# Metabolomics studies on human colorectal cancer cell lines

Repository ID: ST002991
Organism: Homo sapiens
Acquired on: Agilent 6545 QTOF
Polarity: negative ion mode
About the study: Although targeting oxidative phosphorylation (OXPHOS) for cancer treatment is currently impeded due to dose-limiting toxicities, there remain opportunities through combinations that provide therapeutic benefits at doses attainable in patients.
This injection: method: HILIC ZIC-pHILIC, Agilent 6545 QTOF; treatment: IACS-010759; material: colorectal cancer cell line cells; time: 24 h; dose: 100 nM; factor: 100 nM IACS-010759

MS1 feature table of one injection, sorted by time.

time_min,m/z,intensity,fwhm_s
15.36,326.033,5.2e3,34
15.36,353.101,3.0e3,6
15.36,346.991,2.9e3,14
15.36,139.999,2.4e3,37
15.37,100.934,3.4e3,51
15.37,233.942,2.9e3,30
15.37,594.960,2.9e3,158
15.37,444.995,2.6e3,6
15.38,269.014,5.7e3,18
15.38,115.920,5.3e3,186
15.38,526.041,3.6e3,36
15.38,281.002,3.2e3,76
15.38,339.003,2.1e3,21
15.39,353.080,5.6e3,47
15.39,292.911,5.4e3,14
15.39,228.932,3.6e3,31
15.39,594.967,2.5e3,10
15.39,228.950,2.2e3,41
15.40,365.002,3.2e3,17
15.40,406.902,2.1e3,43
15.41,331.001,2.8e3,16
15.43,234.928,4.2e3,7
15.43,361.006,3.6e3,28
15.43,113.024,3.1e3,20
15.43,430.972,2.4e3,108
15.43,143.035,2.1e3,22
15.44,380.862,2.6e3,37
15.45,313.952,5.7e3,8
15.45,96.990,4.2e3,4
15.45,191.056,3.7e3,11
15.45,242.051,2.4e3,14
15.46,603.989,2.4e3,9
15.47,87.020,3.5e3,24
15.47,231.004,3.2e3,70
15.47,179.035,3.0e3,19
15.47,290.087,2.6e3,22
15.47,111.001,2.6e3,5
15.48,418.098,4.0e3,15
15.49,326.053,2.8e3,7
15.49,310.922,2.6e3,4
15.52,419.078,2.1e3,95
15.54,179.055,9.3e3,20
15.54,89.036,3.2e3,27
15.55,87.009,4.3e3,24
15.56,89.025,7.0e3,30
15.57,179.072,4.8e3,24
15.58,444.995,2.8e3,29
15.58,111.004,2.5e3,4
15.59,234.925,7.6e3,5
15.59,181.006,2.5e3,37
15.61,268.921,2.5e3,8
15.62,289.928,2.8e3,25
15.64,257.938,3.8e3,11
15.64,154.053,3.1e3,57
15.64,270.897,2.9e3,34
15.64,344.040,2.7e3,51
15.64,253.112,2.3e3,14
15.65,211.931,7.3e3,30
15.65,174.828,6.8e3,34
15.65,289.088,6.8e3,18
15.65,434.098,5.7e3,20
15.66,252.014,8.6e3,27
15.66,216.035,5.4e3,19
15.66,118.900,4.5e3,22
15.66,283.030,4.3e3,26
15.66,311.910,2.8e3,16
15.66,283.048,2.2e3,11
15.66,118.915,2.2e3,32
15.67,252.033,5.0e3,28
15.67,766.105,4.6e3,17
15.67,253.092,3.8e3,24
15.67,174.972,2.6e3,16
15.67,255.841,2.1e3,15
15.69,234.924,9.0e3,47
15.69,330.939,2.6e3,19
15.70,94.925,7.7e3,18
15.70,287.930,5.6e3,37
15.70,168.851,5.6e3,36
15.70,212.931,4.9e3,30
15.70,257.819,4.2e3,14
15.70,336.919,3.2e3,49
15.70,382.549,2.6e3,16
15.71,348.868,1.0e4,33
15.71,287.911,9.7e3,38
15.71,258.940,6.5e3,68
15.71,330.918,5.1e3,17
15.71,257.936,4.5e3,53
15.71,174.844,3.5e3,36
15.71,238.996,2.5e3,32
15.71,219.845,2.4e3,14
15.71,160.842,2.2e3,22
15.72,288.973,6.6e3,41
15.72,346.892,6.6e3,14
15.72,132.867,5.3e3,28
15.72,255.821,4.1e3,16
15.72,211.949,4.0e3,33
15.72,314.904,3.9e3,18
15.72,159.045,3.8e3,20
15.72,364.909,3.6e3,37
15.72,197.807,3.2e3,13
15.72,150.889,2.8e3,22
15.73,92.940,5.6e3,16
15.73,159.030,5.5e3,20
15.73,312.926,3.9e3,17
15.74,268.901,6.8e3,33
15.74,312.907,6.8e3,21
15.74,94.938,4.4e3,15
15.74,166.070,3.1e3,21
15.74,195.811,3.0e3,13
15.74,276.931,2.7e3,12
15.74,297.822,2.5e3,16
15.74,136.863,2.4e3,26
15.75,289.908,4.5e3,33
15.75,288.995,3.2e3,41
15.75,134.881,3.2e3,21
15.75,434.124,3.1e3,9
15.75,138.018,2.8e3,36
15.75,310.922,2.7e3,3
15.75,197.824,2.3e3,11
15.75,134.893,2.3e3,12
15.76,78.930,5.3e3,27
15.76,352.097,4.5e3,14
15.76,196.903,4.4e3,52
15.76,115.040,3.9e3,20
15.76,346.076,3.7e3,19
15.76,254.881,2.4e3,20
15.76,115.053,2.2e3,20
15.76,196.920,2.2e3,51
15.78,336.898,6.3e3,73
15.78,80.928,5.9e3,24
15.78,342.024,2.9e3,58
15.78,436.108,2.5e3,7
15.78,544.990,2.1e3,8
15.79,958.969,6.5e3,28
15.79,134.865,6.0e3,26
15.79,373.082,4.2e3,120
15.79,350.866,2.7e3,30
15.79,169.834,2.5e3,30
15.79,98.967,2.1e3,34
15.80,78.919,1.0e4,27
15.80,364.888,7.6e3,39
15.80,214.914,4.3e3,53
15.80,268.920,3.1e3,19
15.80,290.087,2.4e3,17
15.81,170.848,7.3e3,34
15.82,346.054,6.9e3,18
15.82,290.907,3.2e3,27
15.82,252.883,2.2e3,24
15.83,233.942,5.7e3,56
15.83,348.889,5.7e3,21
15.84,120.053,5.8e3,20
15.84,154.037,5.4e3,47
15.84,290.068,4.7e3,14
15.84,171.833,2.4e3,32
15.85,285.046,2.6e3,14
15.87,139.015,3.1e3,85
15.87,176.826,2.2e3,34
15.87,129.018,2.2e3,42
15.89,369.063,4.7e3,12
15.90,418.098,4.1e3,20
15.90,368.046,3.6e3,16
15.91,217.066,9.7e3,18
15.91,291.085,8.2e3,22
15.91,172.846,6.8e3,34
15.91,368.065,2.2e3,5
15.91,168.045,2.2e3,24
15.91,201.040,2.2e3,32
15.92,224.065,3.3e3,19
15.92,212.948,2.4e3,7
15.93,222.083,3.4e3,18
15.93,294.900,2.3e3,3
15.94,222.065,7.3e3,15
15.94,219.046,6.7e3,20
15.94,366.886,4.0e3,40
15.94,132.882,2.6e3,30
15.96,369.042,8.5e3,19
15.96,214.931,2.5e3,59
15.97,494.990,2.6e3,5
15.97,190.997,2.2e3,167
15.98,213.088,2.9e3,22
15.98,344.999,2.7e3,22
15.99,219.064,3.6e3,22
15.99,269.014,2.4e3,16
16.01,435.106,4.2e3,3
16.03,540.079,7.9e3,5
16.03,234.939,4.1e3,5
16.05,684.082,4.9e3,20
16.05,181.088,4.0e3,20
16.05,541.055,3.4e3,19
16.06,724.074,4.1e3,16
16.06,544.990,2.2e3,10
16.07,562.034,4.8e3,18
16.07,186.088,3.3e3,18
16.07,383.176,3.0e3,16
16.07,746.055,2.5e3,19
16.08,331.000,3.3e3,32
16.10,181.071,7.2e3,22
16.10,165.056,7.2e3,13
16.10,131.035,5.9e3,18
16.10,212.929,2.4e3,5
